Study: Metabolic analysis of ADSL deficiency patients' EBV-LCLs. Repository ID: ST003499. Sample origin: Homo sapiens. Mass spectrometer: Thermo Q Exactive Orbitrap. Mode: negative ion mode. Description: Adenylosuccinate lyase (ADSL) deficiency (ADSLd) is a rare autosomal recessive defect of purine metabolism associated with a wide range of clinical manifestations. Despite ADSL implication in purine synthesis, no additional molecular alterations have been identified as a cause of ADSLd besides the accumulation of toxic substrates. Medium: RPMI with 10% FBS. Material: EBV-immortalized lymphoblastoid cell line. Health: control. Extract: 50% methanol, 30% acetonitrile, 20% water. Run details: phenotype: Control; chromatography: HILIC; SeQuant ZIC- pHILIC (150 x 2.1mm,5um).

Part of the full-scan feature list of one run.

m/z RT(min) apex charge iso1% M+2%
297.071 4.24 1.6e5 - - -
281.112 4.24 1.2e5 - - -
98.025 4.26 5.6e5 - - -
126.020 4.26 2.9e5 - - -
131.091 4.29 8.6e5 - - -
73.030 4.29 5.1e5 - - -
219.164 4.29 1.2e5 - - -
155.108 4.29 9.3e4 - - -
264.161 4.29 8.1e4 - - -
168.028 4.31 1.6e5 - - -
262.145 4.31 8.4e4 - - -
183.103 4.31 6.8e4 - - -
176.817 4.33 5.0e5 - - -
144.030 4.33 4.7e5 - - -
132.868 4.33 2.9e5 - - -
219.186 4.33 1.1e5 - - -
130.093 4.33 8.0e4 - - -
180.813 4.35 3.4e5 - - -
125.900 4.35 2.8e5 - - -
148.050 4.35 1.0e5 - - -
136.863 4.35 9.6e4 - - -
130.082 4.35 9.0e4 - - -
85.030 4.37 4.2e5 - - -
187.072 4.37 3.8e5 1 10 -
80.917 4.37 2.3e5 - - -
177.034 4.37 2.0e5 - - -
104.035 4.37 1.4e5 - - -
178.815 4.39 7.4e5 - - -
231.024 4.39 1.7e5 - - -
165.077 4.39 1.5e5 - - -
146.051 4.39 7.9e4 - - -
129.092 4.41 6.5e5 - - -
74.025 4.41 2.0e5 - - -
182.810 4.41 8.7e4 - - -
219.145 4.41 6.5e4 - - -
166.041 4.41 6.2e4 - - -
121.030 4.43 9.0e5 - - -
147.049 4.43 6.9e5 - - -
98.025 4.43 6.0e5 - - -
146.052 4.43 8.0e4 - - -
